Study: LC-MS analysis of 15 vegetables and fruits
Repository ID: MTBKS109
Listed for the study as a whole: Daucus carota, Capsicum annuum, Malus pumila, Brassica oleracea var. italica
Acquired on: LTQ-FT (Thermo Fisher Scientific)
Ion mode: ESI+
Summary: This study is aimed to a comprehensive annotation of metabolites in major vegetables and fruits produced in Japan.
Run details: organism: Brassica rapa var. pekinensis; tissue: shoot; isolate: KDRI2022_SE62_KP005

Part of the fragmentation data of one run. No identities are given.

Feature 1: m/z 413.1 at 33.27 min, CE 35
281.0 100
268.1 3

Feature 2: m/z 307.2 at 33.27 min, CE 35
243.2 100
215.1 57
262.2 10
289.2 3

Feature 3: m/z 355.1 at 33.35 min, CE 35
162.9 100
145.0 3

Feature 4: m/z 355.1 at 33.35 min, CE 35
163.9 100
162.9 75
194.1 4
338.1 3
144.9 3
145.9 3
193.3 2

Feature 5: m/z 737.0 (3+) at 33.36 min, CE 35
725.2 100
676.3 68
674.3 65
719.0 64
648.7 50
768.5 47
922.2 42
654.6 42
699.6 41
930.5 34
931.3 29
613.5 28
645.2 27
650.6 26

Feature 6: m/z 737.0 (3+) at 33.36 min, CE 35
725.4 100
768.7 72
674.3 71
719.0 68
676.4 59
648.8 48
930.7 48
654.6 45
921.7 44
716.5 39
919.7 30
981.2 30
590.5 28
688.1 24

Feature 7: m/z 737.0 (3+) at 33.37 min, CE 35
725.5 100
676.4 81
768.6 79
719.0 67
674.4 52
648.8 46
654.6 42
869.3 38
922.1 33
590.5 33
921.3 30
930.5 30
682.2 29
688.2 29

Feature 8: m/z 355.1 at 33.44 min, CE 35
164.0 100
163.0 87
338.1 7
146.0 4
144.9 3
227.0 2
347.1 2

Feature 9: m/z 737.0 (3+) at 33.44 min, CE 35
725.3 100
648.9 58
768.5 57
654.4 49
676.2 45
590.5 36
716.7 36
674.3 35
719.0 35
921.7 31
805.2 29
919.8 29
645.7 29
981.2 25

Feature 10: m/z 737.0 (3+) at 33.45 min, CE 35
725.4 100
674.4 63
719.1 55
768.5 51
676.4 38
922.1 33
648.8 29
716.7 29
645.1 27
759.7 26
654.4 25
682.0 25
921.5 23
675.3 23

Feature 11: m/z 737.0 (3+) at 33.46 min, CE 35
768.5 100
725.2 94
676.1 94
719.1 80
921.9 75
674.4 74
648.8 69
650.4 53
645.1 53
981.4 50
699.6 49
682.3 48
677.0 46
930.4 45

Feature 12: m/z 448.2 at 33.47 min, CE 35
259.1 100
301.1 74
406.1 53
284.1 50
430.2 49
319.1 41
431.2 12
388.2 11
277.1 9
302.1 8
413.1 6
402.4 6
385.1 3
432.6 2

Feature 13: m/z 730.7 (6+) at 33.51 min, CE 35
581.1 100
805.7 59
1073.5 59
796.5 40
711.2 39
710.1 36
760.1 33
863.6 32
583.2 31
690.4 29
682.6 29
846.7 29
801.1 28
645.5 27

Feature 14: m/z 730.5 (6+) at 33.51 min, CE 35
581.0 100
805.5 55
1073.8 52
711.0 34
863.4 34
682.7 33
801.0 32
796.7 30
811.1 26
720.3 26
387.7 25
645.6 25
703.3 23
846.6 23

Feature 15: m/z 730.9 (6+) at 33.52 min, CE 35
580.9 100
805.7 56
1073.6 55
801.3 45
760.5 44
581.5 43
863.6 43
711.5 36
796.4 30
645.6 30
710.0 29
682.3 25
715.9 25
700.8 24

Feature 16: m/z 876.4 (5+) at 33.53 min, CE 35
1073.4 100
581.0 51
1051.8 48
899.6 45
824.6 38
1067.6 30
970.6 28
797.0 26
846.6 26
900.3 25
1030.5 24
1160.5 23
1061.5 22
930.0 22

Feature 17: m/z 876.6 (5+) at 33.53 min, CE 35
1073.6 100
797.3 37
1051.8 36
581.0 34
900.2 34
824.5 29
1160.5 26
899.4 26
846.7 25
805.6 25
930.0 23
703.5 22
961.9 21
804.5 19

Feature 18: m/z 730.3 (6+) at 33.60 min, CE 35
581.0 100
1073.6 88
805.3 68
801.1 65
682.5 47
846.7 45
711.1 32
710.0 32
798.7 31
811.0 29
719.9 29
636.4 27
672.7 26
582.0 26

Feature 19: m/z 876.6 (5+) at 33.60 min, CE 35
899.9 100
1074.1 71
1073.3 70
581.0 67
970.7 45
929.8 44
862.0 40
1051.9 40
1067.5 37
825.1 36
853.7 35
987.4 32
703.4 32
829.6 30

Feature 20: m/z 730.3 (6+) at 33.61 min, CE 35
580.8 100
805.5 80
581.5 65
682.6 64
1073.5 63
711.4 46
863.4 43
796.3 40
710.6 40
709.7 38
645.6 37
760.7 34
846.8 33
387.7 31

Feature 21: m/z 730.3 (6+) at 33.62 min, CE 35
580.9 100
581.6 81
1073.5 75
805.4 55
796.6 50
682.6 47
863.3 46
710.1 45
760.7 45
811.0 37
711.3 36
801.1 36
708.9 34
846.6 33

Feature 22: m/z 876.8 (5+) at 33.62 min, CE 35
899.9 100
1073.4 74
581.0 59
970.7 59
1074.2 57
1051.9 54
929.7 45
805.5 34
797.2 32
846.6 31
824.3 27
905.4 26
783.0 26
804.4 26

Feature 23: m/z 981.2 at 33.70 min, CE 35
791.1 100
845.4 89
955.4 68
963.6 51
836.6 29
700.4 28
894.4 22
692.9 21

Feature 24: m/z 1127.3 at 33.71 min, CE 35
917.5 100
487.3 42
1017.9 39
928.6 21
440.1 18

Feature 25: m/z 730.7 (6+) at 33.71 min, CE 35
580.9 100
805.6 62
1074.1 55
863.6 52
720.9 51
801.2 50
721.8 42
796.5 40
682.4 37
769.0 33
861.8 31
657.0 28
1073.4 28
846.7 28

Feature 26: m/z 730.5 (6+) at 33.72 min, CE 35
581.0 100
805.5 91
682.7 90
796.4 56
863.3 43
636.5 40
778.8 39
770.0 32
1073.3 32
720.1 31
896.7 31
800.7 29
776.7 29
711.5 28

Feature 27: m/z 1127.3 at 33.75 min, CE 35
456.1 100
783.9 91
862.0 47

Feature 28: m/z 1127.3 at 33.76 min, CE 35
1040.1 100
753.5 74
1096.4 39
595.4 36

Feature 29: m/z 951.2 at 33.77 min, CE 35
913.0 100
890.6 64
686.3 49
818.2 40
932.8 35
831.6 26
896.6 18
502.3 11
703.1 11

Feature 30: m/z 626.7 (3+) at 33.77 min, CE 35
588.0 100
582.4 67
581.6 45
831.6 36
719.1 30
1436.6 14
578.5 14
594.0 14
669.5 13
611.7 13
540.9 13
226.2 11
754.2 11
710.2 10

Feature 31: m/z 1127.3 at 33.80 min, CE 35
778.7 100
840.8 56
991.2 48
1046.7 37
908.1 31

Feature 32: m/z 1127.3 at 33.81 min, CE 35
1106.6 100

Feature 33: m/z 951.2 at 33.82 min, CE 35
888.7 100
938.9 85
738.6 51
683.5 48
867.7 37
605.4 36
913.0 29
796.0 29
701.1 16
914.8 14
663.2 12
835.4 8

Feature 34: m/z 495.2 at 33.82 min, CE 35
321.1 100
349.1 63
367.3 34
478.2 25
477.3 10
292.1 8
297.1 6
450.3 4
264.0 3
449.3 3
331.0 2

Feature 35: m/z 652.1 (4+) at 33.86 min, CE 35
643.4 100
624.3 54
619.8 54
745.6 51
783.0 50
587.3 48
641.3 43
776.3 40
782.2 39
463.0 33
640.3 32
725.7 31
471.7 30
924.4 26

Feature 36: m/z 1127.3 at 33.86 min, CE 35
1110.5 100
933.9 70
941.9 55
479.2 42
886.2 42
548.2 34
1041.4 17

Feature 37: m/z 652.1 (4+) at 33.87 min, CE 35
643.4 100
725.7 65
624.1 58
641.4 52
619.6 51
640.3 48
782.6 47
776.3 44
745.7 37
924.4 35
471.6 34
508.7 34
682.6 32
788.2 29

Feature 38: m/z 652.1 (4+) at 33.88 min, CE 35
643.3 100
782.5 42
624.2 37
640.3 35
745.8 35
619.6 34
776.2 33
587.0 29
725.5 28
777.2 25
641.3 25
682.7 24
788.4 22
825.9 21

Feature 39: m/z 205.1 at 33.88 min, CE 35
188.0 100

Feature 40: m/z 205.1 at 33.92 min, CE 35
188.0 100

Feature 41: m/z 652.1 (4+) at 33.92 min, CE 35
643.4 100
782.5 77
624.1 73
745.8 58
776.5 50
640.4 46
682.6 39
788.4 38
587.3 37
725.5 37
924.4 32
691.4 31
508.9 30
471.8 29

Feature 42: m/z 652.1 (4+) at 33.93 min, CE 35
643.3 100
782.4 76
745.6 59
624.2 58
691.4 44
725.7 40
587.1 39
619.7 38
644.0 38
788.5 36
508.9 33
640.5 32
826.0 31
682.5 30

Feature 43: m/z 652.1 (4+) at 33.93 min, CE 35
643.4 100
619.6 51
782.5 49
624.0 39
788.6 37
924.6 27
746.0 27
641.7 26
776.7 26
691.2 25
638.9 24
462.9 23
508.9 22
725.4 21

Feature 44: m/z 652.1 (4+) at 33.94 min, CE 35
643.4 100
619.7 35
788.5 34
782.7 27
745.7 27
691.2 25
776.5 20
624.1 20
640.3 18
462.8 18
924.3 17
641.4 17
587.0 16
725.5 15

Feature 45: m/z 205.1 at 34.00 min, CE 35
188.0 100

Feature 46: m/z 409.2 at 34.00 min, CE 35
205.0 100
188.0 33
145.9 3

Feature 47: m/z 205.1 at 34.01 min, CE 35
189.0 100
188.2 6

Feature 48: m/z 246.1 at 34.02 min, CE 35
228.0 100
166.0 46
200.0 33
204.8 29
237.3 24
223.4 18
149.3 18
218.1 15
222.2 12
174.1 12
210.1 12
219.1 11
132.0 9
171.0 8

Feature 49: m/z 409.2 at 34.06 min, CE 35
204.9 100
188.0 35
146.0 3

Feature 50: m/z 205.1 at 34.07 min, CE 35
188.9 100

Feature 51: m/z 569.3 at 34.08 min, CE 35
205.0 100
188.0 46

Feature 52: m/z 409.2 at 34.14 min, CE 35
204.9 100
188.0 36
145.9 3

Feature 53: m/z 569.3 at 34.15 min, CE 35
205.0 100
188.0 49

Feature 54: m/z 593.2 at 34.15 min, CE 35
205.0 100
188.0 50

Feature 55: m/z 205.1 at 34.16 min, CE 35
188.9 100

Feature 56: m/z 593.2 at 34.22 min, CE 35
205.0 100
188.0 44

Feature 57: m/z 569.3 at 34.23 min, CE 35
205.0 100
188.0 48

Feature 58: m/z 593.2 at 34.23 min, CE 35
205.0 100
206.1 66
187.9 61
189.0 30
556.3 12
579.2 12
480.6 9
327.8 7
576.3 7
455.8 7
441.9 6
530.9 6
567.5 6
316.1 6

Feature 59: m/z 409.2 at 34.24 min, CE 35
205.0 100
206.1 98
189.0 32
188.1 31
401.4 8
392.0 7
146.1 7
393.2 6
367.2 4
345.9 4
277.2 3

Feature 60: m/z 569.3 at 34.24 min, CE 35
205.0 100
188.0 47
206.1 6
189.0 3
